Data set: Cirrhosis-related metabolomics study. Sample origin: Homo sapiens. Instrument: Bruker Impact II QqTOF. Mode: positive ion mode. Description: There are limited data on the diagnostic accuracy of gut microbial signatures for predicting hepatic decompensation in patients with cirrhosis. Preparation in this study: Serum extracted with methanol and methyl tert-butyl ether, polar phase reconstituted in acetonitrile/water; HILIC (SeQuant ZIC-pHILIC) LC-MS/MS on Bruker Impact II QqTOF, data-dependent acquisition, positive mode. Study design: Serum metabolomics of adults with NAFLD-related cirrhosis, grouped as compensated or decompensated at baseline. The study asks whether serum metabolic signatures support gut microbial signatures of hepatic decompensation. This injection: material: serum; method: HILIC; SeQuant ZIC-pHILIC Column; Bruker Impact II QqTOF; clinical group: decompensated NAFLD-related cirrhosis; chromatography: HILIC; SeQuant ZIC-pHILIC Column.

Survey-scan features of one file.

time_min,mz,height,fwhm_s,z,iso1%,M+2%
19.04,277.013,6.0e2,6,-,-,-
19.06,90.976,5.5e2,4,-,-,-
19.08,158.996,6.0e2,6,-,-,-
19.09,315.231,6.1e2,14,-,-,-
19.15,125.070,5.2e2,3,-,-,-
19.15,177.006,5.2e2,7,-,-,-
19.15,277.011,5.2e2,5,-,-,-
19.20,175.028,6.5e2,4,-,-,-
19.21,217.038,5.9e2,6,-,-,-
19.21,173.985,4.2e2,5,-,-,-
19.22,173.985,4.2e2,5,-,-,-
19.34,277.014,6.0e2,4,-,-,-
19.34,73.064,5.4e2,3,-,-,-
19.37,175.028,6.8e2,8,-,-,-
19.37,177.007,5.4e2,8,-,-,-
19.37,329.212,5.1e2,9,-,-,-
19.41,140.068,1.3e3,11,-,-,-
19.42,217.037,5.1e2,10,-,-,-
19.46,125.070,4.5e2,3,-,-,-
19.48,315.231,7.5e2,12,-,-,-
19.49,311.201,7.0e2,31,-,-,-
19.50,82.026,8.9e2,46,-,-,-
19.51,158.996,9.8e2,6,-,-,-
19.53,175.028,7.4e2,15,-,-,-
19.53,125.071,4.5e2,2,-,-,-
19.54,277.013,5.9e2,3,-,-,-
19.58,177.007,5.2e2,3,-,-,-
19.59,140.068,9.7e2,6,-,-,-
19.61,277.011,5.6e2,3,-,-,-
19.63,116.986,5.4e2,9,-,-,-
19.67,329.209,4.2e2,3,-,-,-
19.71,277.012,5.4e2,7,-,-,-
19.74,177.006,5.7e2,6,-,-,-
19.76,217.037,7.2e2,7,-,-,-
19.76,157.017,1.1e3,16,-,-,-
19.77,277.012,5.4e2,7,-,-,-
19.77,173.985,5.2e2,17,-,-,-
19.78,73.065,4.6e2,3,-,-,-
19.80,155.974,1.1e3,19,-,-,-
19.86,177.007,5.8e2,6,-,-,-
19.86,158.996,5.6e2,11,-,-,-
19.88,217.038,6.7e2,10,-,-,-
19.88,116.986,5.9e2,10,-,-,-
19.88,305.967,5.6e2,10,-,-,-
19.90,277.012,5.5e2,3,-,-,-
19.90,329.211,5.1e2,8,-,-,-
19.97,315.232,8.5e2,29,-,-,-
19.98,246.205,1.2e3,3,-,-,-
20.02,217.037,6.5e2,4,-,-,-
20.03,329.210,5.3e2,4,-,-,-
20.04,173.985,5.0e2,4,-,-,-
20.06,246.205,6.6e2,5,-,-,-
20.10,277.012,5.4e2,6,-,-,-
20.11,116.986,8.0e2,14,-,-,-
20.14,311.200,7.8e2,45,-,-,-
20.15,315.230,6.9e2,4,-,-,-
20.19,158.996,6.4e2,10,-,-,-
20.19,173.984,5.0e2,6,-,-,-
20.20,163.018,4.0e2,5,-,-,-
20.20,219.053,4.5e2,5,-,-,-
20.25,315.233,7.1e2,8,-,-,-
20.28,217.037,7.1e2,9,-,-,-
20.31,277.013,5.4e2,3,-,-,-
20.31,73.065,5.2e2,4,-,-,-
20.32,177.008,5.5e2,4,-,-,-
20.32,219.055,3.9e2,3,-,-,-
20.34,315.230,6.9e2,11,-,-,-
20.41,177.007,5.9e2,2,-,-,-
20.41,305.966,4.9e2,3,-,-,-
20.43,329.209,5.3e2,3,-,-,-
20.50,158.996,6.0e2,10,-,-,-
20.51,116.986,6.5e2,10,-,-,-
20.51,217.038,6.3e2,15,-,-,-
20.52,163.018,4.8e2,9,-,-,-
20.53,140.068,7.1e2,13,-,-,-
20.57,315.232,7.1e2,16,-,-,-
20.57,217.038,6.3e2,15,-,-,-
20.58,235.049,4.9e2,5,-,-,-
20.59,177.006,5.5e2,5,-,-,-
20.61,246.206,7.8e2,65,-,-,-
20.66,158.996,6.2e2,7,-,-,-
20.69,217.038,5.3e2,7,-,-,-
20.71,140.068,6.2e2,7,-,-,-
20.72,329.209,5.6e2,14,-,-,-
20.75,277.013,4.4e2,4,-,-,-
20.78,163.018,6.3e2,1,-,-,-
20.79,158.996,6.4e2,12,-,-,-
20.79,125.070,6.0e2,5,-,-,-
20.84,82.026,8.1e2,9,-,-,-
20.85,217.038,4.1e2,3,-,-,-
20.86,177.006,6.3e2,2,-,-,-
20.87,116.986,4.2e2,4,-,-,-
20.89,315.231,7.0e2,15,-,-,-
20.91,311.201,8.5e2,13,-,-,-
20.94,163.017,8.0e2,8,-,-,-
20.94,305.967,4.9e2,1,-,-,-
20.95,173.984,4.5e2,5,-,-,-
20.97,217.038,5.5e2,7,-,-,-
20.97,177.006,6.9e2,3,-,-,-
20.97,140.068,6.0e2,9,-,-,-
20.97,125.071,5.0e2,3,-,-,-
20.99,315.233,6.0e2,3,-,-,-
21.02,82.026,6.3e2,4,-,-,-
21.03,175.027,9.0e2,27,-,-,-
21.04,158.996,7.2e2,7,-,-,-
21.07,177.007,6.7e2,5,-,-,-
21.08,163.018,6.2e2,8,-,-,-
21.11,173.984,7.8e2,3,-,-,-
21.11,217.037,5.5e2,2,-,-,-
21.12,329.210,5.9e2,24,-,-,-
21.14,140.068,6.5e2,10,-,-,-
21.14,173.984,5.5e2,7,-,-,-
21.16,163.018,4.9e2,2,-,-,-
21.20,305.966,6.3e2,29,-,-,-
21.21,116.986,4.5e2,3,-,-,-
21.23,82.026,7.9e2,24,-,-,-
21.23,158.996,6.6e2,9,-,-,-
21.25,177.006,7.4e2,16,-,-,-
21.27,217.038,6.3e2,13,-,-,-
21.27,163.018,7.1e2,11,-,-,-
21.29,329.209,5.6e2,5,-,-,-
21.31,173.985,3.8e2,2,-,-,-
21.32,125.071,4.3e2,2,-,-,-
21.38,246.206,6.2e2,10,-,-,-
21.38,329.212,5.0e2,4,-,-,-
21.42,311.200,8.7e2,29,-,-,-
21.45,125.072,4.8e2,2,-,-,-
21.47,163.019,7.0e2,3,-,-,-
21.47,140.068,5.4e2,7,-,-,-
21.47,177.007,5.3e2,12,-,-,-
21.50,246.205,5.9e2,5,-,-,-
21.51,82.026,5.7e2,3,-,-,-
21.52,116.986,4.8e2,3,-,-,-
21.54,217.037,6.1e2,7,-,-,-
21.54,219.052,4.4e2,2,-,-,-
21.58,246.205,6.7e2,6,-,-,-
21.58,125.070,5.9e2,4,-,-,-
21.58,329.210,5.4e2,9,-,-,-
21.59,277.013,5.6e2,4,-,-,-
21.60,158.996,7.5e2,77,-,-,-
21.62,82.026,5.9e2,4,-,-,-
21.62,205.064,4.1e2,2,-,-,-
21.65,140.068,6.6e2,14,-,-,-
21.67,219.053,4.8e2,3,-,-,-
21.68,277.014,4.2e2,3,-,-,-
21.71,82.026,8.2e2,5,-,-,-
21.72,163.018,5.9e2,23,-,-,-
21.75,173.984,6.6e2,9,-,-,-
21.78,116.986,6.0e2,4,-,-,-
21.79,329.211,5.3e2,2,-,-,-
21.81,311.200,8.4e2,26,-,-,-
21.81,177.007,6.1e2,23,-,-,-
21.83,246.206,5.8e2,3,-,-,-
21.84,125.071,5.3e2,5,-,-,-
21.85,116.071,4.5e2,3,-,-,-
21.85,82.026,5.6e2,3,-,-,-
21.85,329.213,5.1e2,2,-,-,-
21.89,217.038,8.7e2,3,-,-,-
21.89,143.054,4.9e2,3,-,-,-
21.91,305.966,6.6e2,6,-,-,-
21.91,173.984,5.4e2,2,-,-,-
21.91,73.065,5.4e2,4,-,-,-
21.92,246.207,4.6e2,2,-,-,-
21.93,125.071,5.4e2,4,-,-,-
21.98,329.211,6.4e2,7,-,-,-
22.04,305.966,8.2e2,8,-,-,-
22.04,173.984,4.4e2,3,-,-,-
22.07,163.018,7.8e2,42,-,-,-
22.08,98.975,1.7e3,65,-,-,-
22.12,329.209,6.6e2,6,-,-,-
22.12,175.027,8.7e2,3,-,-,-
22.12,177.006,7.9e2,3,-,-,-
22.13,219.052,5.1e2,5,-,-,-
22.13,140.068,4.9e2,5,-,-,-
22.14,305.965,5.9e2,5,-,-,-
22.14,82.026,9.5e2,5,-,-,-
22.20,329.212,5.5e2,5,-,-,-
22.20,217.038,5.3e2,6,-,-,-
22.20,116.986,6.5e2,9,-,-,-
22.21,173.985,5.0e2,4,-,-,-
22.23,305.967,8.0e2,2,-,-,-
22.28,82.026,7.8e2,33,-,-,-
22.30,116.986,5.7e2,4,-,-,-
22.32,173.984,5.9e2,7,-,-,-
22.32,217.038,6.9e2,9,-,-,-
22.32,177.007,6.6e2,8,-,-,-
22.39,329.211,6.0e2,19,-,-,-
22.51,81.031,8.5e2,49,-,-,-
22.51,143.054,5.0e2,2,-,-,-
22.52,173.985,4.3e2,1,-,-,-
22.59,177.006,5.6e2,5,-,-,-
22.62,116.986,4.7e2,3,-,-,-
22.62,329.211,7.3e2,10,-,-,-
22.62,143.054,4.8e2,4,-,-,-
22.68,177.006,7.5e2,8,-,-,-
22.71,235.049,5.7e2,3,-,-,-
22.72,217.037,7.1e2,17,-,-,-
22.74,217.039,6.4e2,4,-,-,-
22.74,125.071,4.9e2,10,-,-,-
22.74,158.996,8.9e2,9,-,-,-
22.78,163.018,7.3e2,13,-,-,-
22.79,173.985,6.0e2,18,-,-,-
22.79,217.037,1.0e3,11,-,-,-
22.79,143.053,4.8e2,3,-,-,-
22.83,125.070,5.4e2,6,-,-,-
22.83,329.212,4.2e2,3,-,-,-
22.95,116.985,6.8e2,4,-,-,-
22.97,143.054,3.7e2,3,-,-,-
22.98,175.027,8.7e2,26,-,-,-
22.98,82.026,5.6e2,11,-,-,-
23.02,315.231,1.1e3,39,-,-,-
23.06,140.068,4.9e2,2,-,-,-
23.07,329.210,7.1e2,15,-,-,-
23.08,116.986,6.6e2,7,-,-,-
23.09,173.984,5.8e2,12,-,-,-
23.14,104.992,7.7e2,14,-,-,-
23.18,125.070,4.9e2,4,-,-,-
23.21,143.054,4.6e2,3,-,-,-
23.22,116.986,5.7e2,7,-,-,-
23.22,81.031,5.5e2,2,-,-,-
23.29,305.968,6.5e2,5,-,-,-
23.30,125.071,6.6e2,3,-,-,-
23.30,73.065,6.1e2,3,-,-,-
23.31,235.048,5.4e2,7,-,-,-
23.33,177.007,5.5e2,14,-,-,-
23.39,329.211,7.4e2,19,-,-,-
23.40,125.070,5.0e2,5,-,-,-
23.42,82.026,8.3e2,26,-,-,-
23.42,143.053,5.5e2,3,-,-,-
23.42,163.018,8.9e2,43,-,-,-
23.43,104.992,8.6e2,54,-,-,-
23.43,116.986,4.7e2,9,-,-,-
23.43,235.049,5.1e2,6,-,-,-
23.44,173.985,5.1e2,3,-,-,-
23.47,175.027,8.4e2,14,-,-,-
23.47,81.031,8.2e2,21,-,-,-
23.50,140.068,4.8e2,2,-,-,-
23.50,130.085,4.0e2,3,-,-,-
23.52,128.070,5.0e2,3,-,-,-
23.53,219.053,5.3e2,6,-,-,-
23.57,155.974,1.0e3,13,-,-,-
23.58,125.070,6.7e2,2,-,-,-
23.61,305.966,7.9e2,19,-,-,-
23.63,143.054,5.5e2,10,-,-,-
23.63,125.071,5.2e2,2,-,-,-
23.65,116.987,4.9e2,9,-,-,-
23.65,329.210,4.8e2,3,-,-,-
23.66,145.007,4.0e2,3,-,-,-
23.69,305.966,7.8e2,33,-,-,-
23.72,155.973,6.2e2,5,-,-,-
23.75,205.063,4.0e2,4,-,-,-
23.77,235.048,4.5e2,4,-,-,-
23.80,81.031,7.7e2,30,-,-,-
23.80,143.054,5.5e2,5,-,-,-
23.81,315.231,1.2e3,44,-,-,-
23.81,217.038,9.0e2,15,-,-,-
23.84,125.071,4.2e2,4,-,-,-
23.91,158.996,6.6e2,16,-,-,-
23.93,235.047,4.1e2,2,-,-,-
23.96,177.007,7.4e2,4,-,-,-
23.96,73.064,4.1e2,4,-,-,-
23.97,125.070,6.6e2,8,-,-,-
23.97,116.986,5.9e2,13,-,-,-
24.01,163.018,9.0e2,29,-,-,-
24.03,155.974,8.4e2,3,-,-,-
24.06,177.006,5.3e2,3,-,-,-
24.07,143.054,6.2e2,4,-,-,-
24.08,217.037,7.1e2,7,-,-,-
24.10,173.984,6.4e2,2,-,-,-
24.13,235.048,5.0e2,3,-,-,-
24.13,125.071,4.5e2,4,-,-,-
24.14,145.007,4.4e2,1,-,-,-
24.15,177.007,7.7e2,3,-,-,-
24.18,158.996,7.1e2,22,-,-,-
24.19,73.065,3.6e2,4,-,-,-
24.24,217.035,5.7e2,2,-,-,-
24.26,143.054,5.3e2,3,-,-,-
24.26,81.031,7.8e2,12,-,-,-
24.27,305.965,5.6e2,5,-,-,-
24.28,217.037,6.7e2,7,-,-,-
24.28,73.065,5.3e2,5,-,-,-
24.31,82.026,7.3e2,56,-,-,-
24.33,177.006,6.0e2,6,-,-,-
24.36,143.055,5.2e2,8,-,-,-
24.37,132.102,4.6e2,4,-,-,-
24.39,177.006,5.6e2,3,-,-,-
24.39,125.070,5.5e2,2,-,-,-
24.39,116.986,4.4e2,5,-,-,-
24.40,305.966,7.9e2,7,-,-,-
24.40,175.028,7.0e2,17,-,-,-
24.40,158.995,6.6e2,6,-,-,-
24.47,128.070,5.9e2,2,-,-,-
24.48,217.037,6.3e2,16,-,-,-
24.49,177.006,4.8e2,2,-,-,-
24.49,125.070,5.2e2,3,-,-,-
24.50,329.210,7.9e2,67,-,-,-
24.54,81.031,7.5e2,4,-,-,-
24.55,163.018,7.5e2,25,-,-,-
24.56,173.984,5.6e2,4,-,-,-
24.65,315.231,1.2e3,28,-,-,-
24.67,305.966,6.4e2,20,-,-,-
24.68,217.038,6.3e2,5,-,-,-
24.69,125.071,6.2e2,3,-,-,-
24.71,128.071,3.5e2,2,-,-,-
24.72,73.064,4.9e2,5,-,-,-
24.75,81.031,7.8e2,18,-,-,-
24.76,158.995,6.3e2,15,-,-,-
24.79,175.028,7.2e2,10,-,-,-
24.80,125.071,5.4e2,4,-,-,-
24.81,177.007,6.3e2,2,-,-,-
24.88,128.070,4.8e2,3,-,-,-
24.88,173.984,4.6e2,4,-,-,-
24.89,116.986,4.4e2,4,-,-,-
24.93,116.986,4.6e2,1,-,-,-
24.94,235.047,5.3e2,5,-,-,-
24.94,104.992,8.0e2,18,-,-,-
24.94,158.996,6.0e2,16,-,-,-
24.94,305.965,5.6e2,2,-,-,-
24.94,159.050,5.6e2,3,-,-,-
24.94,203.077,5.5e2,3,-,-,-
24.95,221.086,5.0e2,3,-,-,-
25.01,163.018,8.0e2,8,-,-,-
25.02,172.989,4.0e2,3,-,-,-
25.02,305.965,4.8e2,4,-,-,-
25.02,221.085,4.4e2,3,-,-,-
25.06,125.071,5.6e2,11,-,-,-
25.08,217.038,6.9e2,21,-,-,-
25.08,329.212,6.3e2,6,-,-,-
25.10,82.026,7.6e2,3,-,-,-
25.10,175.027,6.7e2,19,-,-,-
25.16,221.086,5.5e2,6,-,-,-
25.16,155.974,8.3e2,7,-,-,-
25.16,82.026,6.8e2,3,-,-,-
25.17,81.031,7.4e2,22,-,-,-
25.18,159.050,6.3e2,5,-,-,-
25.19,329.211,9.0e2,10,-,-,-
25.20,305.967,6.9e2,7,-,-,-
25.22,311.200,1.4e3,23,-,-,-
25.23,203.076,6.9e2,7,-,-,-
25.25,73.065,7.1e2,9,-,-,-
25.26,125.071,5.1e2,4,-,-,-
25.27,221.088,4.9e2,4,-,-,-
25.28,159.050,6.2e2,2,-,-,-
25.28,104.992,7.8e2,12,-,-,-
25.32,132.103,4.1e2,2,-,-,-
25.37,177.006,6.2e2,5,-,-,-
25.37,305.966,5.7e2,5,-,-,-
25.41,329.210,7.1e2,29,-,-,-
25.41,82.026,6.5e2,12,-,-,-
25.41,173.984,5.9e2,3,-,-,-
25.43,201.060,5.7e2,6,-,-,-
25.45,219.053,4.3e2,4,-,-,-
25.47,163.018,6.7e2,10,-,-,-
25.49,217.038,5.7e2,3,-,-,-
25.49,155.974,7.5e2,14,-,-,-
25.53,217.040,5.7e2,2,-,-,-
25.54,82.026,6.1e2,5,-,-,-
25.56,201.060,6.6e2,6,-,-,-
25.57,177.007,4.6e2,4,-,-,-
25.61,158.995,5.1e2,3,-,-,-
25.66,81.031,6.7e2,9,-,-,-
25.67,177.006,5.0e2,4,-,-,-
25.67,203.076,9.1e2,9,-,-,-
25.68,305.967,5.0e2,5,-,-,-
25.69,163.018,8.5e2,22,-,-,-
25.69,141.040,4.9e2,3,-,-,-
25.70,82.026,5.9e2,4,-,-,-
25.70,158.996,6.4e2,2,-,-,-
25.73,173.985,4.7e2,7,-,-,-
25.74,81.031,6.3e2,3,-,-,-
25.77,201.060,6.6e2,8,-,-,-
25.82,177.006,5.4e2,9,-,-,-
25.84,81.031,7.9e2,5,-,-,-
25.84,201.060,6.8e2,20,-,-,-
25.84,305.964,4.3e2,3,-,-,-
25.90,217.038,7.1e2,17,-,-,-
25.90,305.969,6.4e2,4,-,-,-
25.90,128.071,4.1e2,2,-,-,-
25.93,175.027,6.1e2,8,-,-,-
25.96,161.029,5.1e2,1,-,-,-
25.97,329.211,7.3e2,19,-,-,-
25.97,141.039,7.1e2,4,-,-,-
25.97,128.071,4.5e2,4,-,-,-
25.98,177.007,7.0e2,1,-,-,-
25.98,125.070,5.5e2,1,-,-,-
26.00,158.995,5.8e2,2,-,-,-
26.00,219.053,5.1e2,4,-,-,-
26.01,104.992,7.6e2,7,-,-,-
26.10,305.965,7.0e2,5,-,-,-
26.11,125.071,4.6e2,6,-,-,-
26.14,158.995,5.1e2,6,-,-,-
26.14,81.031,9.6e2,15,-,-,-
26.14,173.984,4.8e2,2,-,-,-
26.16,217.037,9.5e2,13,-,-,-
26.16,104.992,7.5e2,8,-,-,-
26.16,177.007,5.2e2,12,-,-,-
26.17,201.060,7.1e2,8,-,-,-
26.19,125.071,5.1e2,3,-,-,-
26.21,81.031,6.4e2,17,-,-,-
26.25,175.027,7.3e2,26,-,-,-
